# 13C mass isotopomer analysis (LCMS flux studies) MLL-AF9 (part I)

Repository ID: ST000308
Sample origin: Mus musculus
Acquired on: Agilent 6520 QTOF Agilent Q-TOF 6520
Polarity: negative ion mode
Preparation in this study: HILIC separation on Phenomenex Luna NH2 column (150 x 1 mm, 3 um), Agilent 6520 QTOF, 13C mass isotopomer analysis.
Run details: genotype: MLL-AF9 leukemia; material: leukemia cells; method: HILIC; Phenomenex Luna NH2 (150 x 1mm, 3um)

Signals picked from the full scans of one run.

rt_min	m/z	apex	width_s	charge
16.53	111.008	3.6e4	10	1
16.53	129.019	1.6e4	10	1
16.53	173.006	9.3e3	10	1
16.55	191.019	4.0e5	10	1
16.55	294.993	8.9e4	12	1
16.55	147.029	7.2e3	10	-
16.55	205.035	6.8e3	13	-
16.56	293.996	2.0e4	13	-
16.58	411.076	8.0e3	12	1
16.60	204.033	2.1e4	10	-
16.60	248.024	1.6e4	10	-
16.61	126.056	1.1e4	11	1
16.68	621.036	7.9e3	9	1
16.70	175.042	6.9e3	224	-
16.73	451.304	1.2e4	10	1
16.78	579.026	4.4e4	9	1
16.83	479.299	1.4e4	11	1
16.83	437.289	7.4e3	17	1
16.86	742.067	7.0e3	9	1
17.00	196.975	9.7e3	8	1
17.01	129.019	6.9e3	8	-
17.15	208.933	8.9e3	49	-
17.21	402.009	5.3e4	9	-
17.38	465.284	9.4e3	12	1
17.38	424.976	7.9e3	10	-
17.40	402.994	1.6e5	10	1
17.40	440.949	1.1e4	10	1
17.41	248.972	1.4e4	153	-
17.45	480.971	8.5e3	9	1
17.48	426.022	6.1e5	9	1
17.48	503.998	2.3e4	8	1
17.48	448.002	2.2e4	11	1
17.48	158.925	7.3e3	10	-
17.50	463.977	3.6e4	10	1
17.50	853.051	1.9e4	8	1
17.50	346.055	1.2e4	11	1
17.50	499.954	1.0e4	10	-
17.50	483.979	8.4e3	11	1
17.50	408.010	7.5e3	9	1
18.08	462.065	5.2e4	11	1
18.10	500.021	1.8e4	10	1
18.10	230.529	1.2e4	9	2
18.16	338.988	3.0e4	10	1
18.16	376.944	1.1e4	10	1
18.25	442.016	3.6e4	10	1
18.38	481.976	7.5e3	11	-
18.41	247.040	6.5e3	207	-
18.55	482.959	2.6e4	10	1
18.55	520.915	9.7e3	12	1
18.56	426.020	2.0e4	13	1
18.56	527.966	9.5e3	12	1
18.58	505.987	1.2e5	12	1
18.58	543.942	4.2e4	13	1
18.60	581.899	8.2e3	12	1
20.86	208.933	7.8e3	177	-
21.96	260.918	6.5e3	31	-
23.13	259.920	1.0e4	344	-
23.29	208.934	9.7e3	343	-
23.36	330.918	1.3e4	374	-
23.48	257.924	1.4e4	351	-
23.51	260.919	7.6e3	259	-
23.53	440.871	6.4e3	296	1
23.56	258.920	5.5e4	361	-
23.56	276.931	7.1e3	338	-
23.78	336.897	1.6e4	318	-
23.78	314.905	6.9e3	329	-
24.13	312.907	1.6e4	334	-
24.76	996.010	1.1e4	4	1
26.26	136.936	1.2e4	348	-
26.29	232.924	2.7e4	381	-
26.29	173.957	7.3e3	312	-
26.36	172.957	5.7e4	391	-
26.36	154.947	4.4e4	306	-
26.38	292.891	7.2e3	22	-
26.44	292.889	7.8e3	12	-
26.73	235.180	3.7e4	8	-
26.73	271.153	1.4e4	8	-
26.73	236.178	7.4e3	10	-
26.84	211.078	6.1e4	12	1
26.84	325.032	1.9e4	15	1
26.84	289.056	1.6e4	17	1
26.86	271.100	4.5e4	11	1
26.86	93.034	3.2e4	11	1
26.86	59.014	2.6e4	11	1
26.88	265.146	8.5e3	7	1
26.89	297.152	8.3e3	7	1
26.93	399.051	2.7e4	12	1
26.96	311.167	1.5e4	8	1
27.01	255.232	2.4e4	9	1
27.03	325.183	1.0e4	8	1
27.06	345.116	3.4e4	9	1
27.08	285.097	1.7e5	9	1
27.08	321.074	2.1e4	9	1
27.08	459.018	1.2e4	11	1
27.08	461.024	6.8e3	14	-
27.11	339.199	7.4e3	9	1
27.13	473.069	1.2e4	11	1
27.21	519.109	2.7e5	17	1
27.21	283.263	8.9e3	11	1
27.24	383.066	2.3e4	11	1
27.31	957.510	1.5e4	14	2
27.33	533.037	1.1e4	16	1
27.36	359.116	5.1e4	10	1
27.36	395.092	1.5e4	11	1
27.36	223.027	8.0e3	11	1
27.43	543.099	2.6e4	14	1
27.43	772.514	7.0e3	19	1
27.44	441.131	1.7e6	17	1
27.44	405.155	7.4e5	12	1
27.44	465.174	2.9e5	12	1
27.44	579.075	6.0e4	16	1
27.44	311.113	7.5e3	11	1
27.46	445.129	6.6e4	17	1
27.46	593.127	5.3e4	14	1
27.46	599.230	3.2e4	10	1
27.46	539.139	1.2e4	15	1
27.48	734.496	7.9e3	17	1
27.61	653.094	4.6e4	15	1
27.61	455.059	1.0e4	8	1
27.63	760.513	1.7e5	20	1
27.63	673.479	9.9e3	41	1
27.63	647.464	9.6e3	93	-
27.66	834.529	1.2e5	17	1
27.69	433.135	8.3e3	13	1
27.71	469.112	9.7e3	13	1
27.74	667.146	1.7e4	14	1
27.78	885.548	1.1e4	35	1
27.79	579.096	7.1e3	5	-
27.83	515.150	1.2e5	18	1
27.84	479.173	4.6e4	14	1
27.89	810.528	1.5e5	21	1
27.89	713.185	9.9e4	19	1
27.89	659.197	2.0e4	18	1
27.91	861.549	6.9e4	36	1
27.98	727.113	7.9e3	28	-
27.99	837.544	9.9e3	41	-
27.99	789.537	8.7e3	30	1
28.03	821.555	1.9e4	31	1
28.04	699.495	7.6e3	39	1
28.06	786.529	3.4e5	31	1
28.11	844.489	6.7e3	35	-
28.14	577.124	1.8e4	26	1
28.16	773.152	7.1e4	28	1
28.16	575.116	2.7e4	26	1
28.21	776.152	2.2e4	29	1
28.21	847.569	8.4e3	39	-
28.26	787.204	1.5e4	15	1
28.29	589.169	2.8e4	18	1
28.31	553.192	9.9e3	23	1
28.31	824.543	9.1e3	33	-
28.38	849.552	9.3e3	37	1
28.43	871.570	1.3e4	30	-
28.46	635.208	5.1e5	20	1
28.46	599.231	8.6e4	22	1
28.51	887.565	4.8e4	31	1
28.53	738.506	1.4e4	72	-
28.53	872.573	7.1e3	30	-
28.54	688.491	8.3e3	72	-
28.56	847.171	1.3e4	33	1
28.56	889.576	7.9e3	31	1
28.59	739.510	7.1e3	68	-
28.63	764.525	9.3e3	76	1
28.63	800.543	9.1e3	33	1
28.63	747.517	6.4e3	71	-
28.66	369.240	1.3e4	47	-
28.66	776.551	1.2e4	80	-
28.69	813.547	1.7e4	33	1
28.71	367.243	3.2e4	48	1
28.71	775.548	2.6e4	83	-
28.73	746.514	1.2e4	74	-
28.74	812.543	3.2e4	35	-
28.76	391.288	1.1e4	56	-
28.79	805.986	1.1e4	4	-
28.83	695.174	1.2e5	28	1
28.86	663.189	8.0e3	25	1
28.91	443.237	1.0e4	44	-
28.93	907.261	1.7e4	29	1
28.98	709.226	1.8e4	28	1
28.98	465.125	8.0e3	6	-
29.03	711.225	1.2e4	30	1
29.04	393.277	7.3e3	21	1
29.08	805.986	8.2e3	4	-
29.11	913.580	2.0e4	32	-
29.11	853.274	9.1e3	31	1
29.18	465.122	6.9e3	12	-
29.19	914.583	1.2e4	30	-
29.21	574.496	1.1e5	140	1
29.24	969.228	1.3e4	44	1
29.29	805.985	7.6e3	4	-
29.33	576.494	4.2e4	141	1
29.33	465.143	6.6e3	26	-
29.34	967.229	1.6e4	44	1
29.39	837.549	3.6e4	41	1
29.48	996.011	1.4e4	4	1
29.48	805.986	1.2e4	4	-
29.49	839.560	1.0e4	44	1
29.63	864.569	1.0e5	43	1
29.68	863.566	2.2e5	43	-
29.69	866.575	7.4e3	45	-
29.71	389.308	2.3e4	60	1
29.83	833.284	7.2e3	46	1
29.84	793.307	1.2e4	34	1
29.88	831.284	3.2e4	44	1
29.89	714.506	2.3e4	124	-
29.91	805.985	9.2e3	4	-
29.93	829.285	4.7e4	45	1
29.98	715.510	1.0e4	122	-
30.08	889.581	2.6e4	49	1
30.09	465.150	6.5e3	31	-
30.19	768.531	7.8e3	233	-
30.26	805.986	8.9e3	5	1
30.28	818.591	1.7e4	242	-
30.28	740.522	1.7e4	108	1
30.31	889.251	6.5e3	72	-
30.34	788.544	7.3e4	60	1
30.41	794.547	3.2e4	239	-
30.81	723.515	5.3e4	55	-
30.86	722.512	1.2e5	54	-
30.86	672.496	9.1e3	52	-
30.86	465.153	7.2e3	142	-
30.93	819.594	8.5e3	241	-
31.01	748.527	3.0e4	55	1
31.33	795.550	1.6e4	232	-
31.38	517.277	6.7e3	46	-
31.43	515.280	1.3e4	52	-
31.44	796.546	1.4e4	239	-
31.49	698.512	5.7e4	51	1
31.56	724.524	2.2e4	113	-
31.68	725.529	9.7e3	109	-
31.74	750.540	7.4e3	84	-
31.89	1023.362	8.5e3	67	1
32.13	845.607	9.0e3	169	-
32.14	820.565	3.0e4	178	1
32.38	844.604	1.5e4	170	-
32.44	846.611	6.8e3	86	-
32.51	791.542	1.5e4	59	-
32.56	790.539	3.0e4	63	-
32.61	792.554	6.6e3	84	-
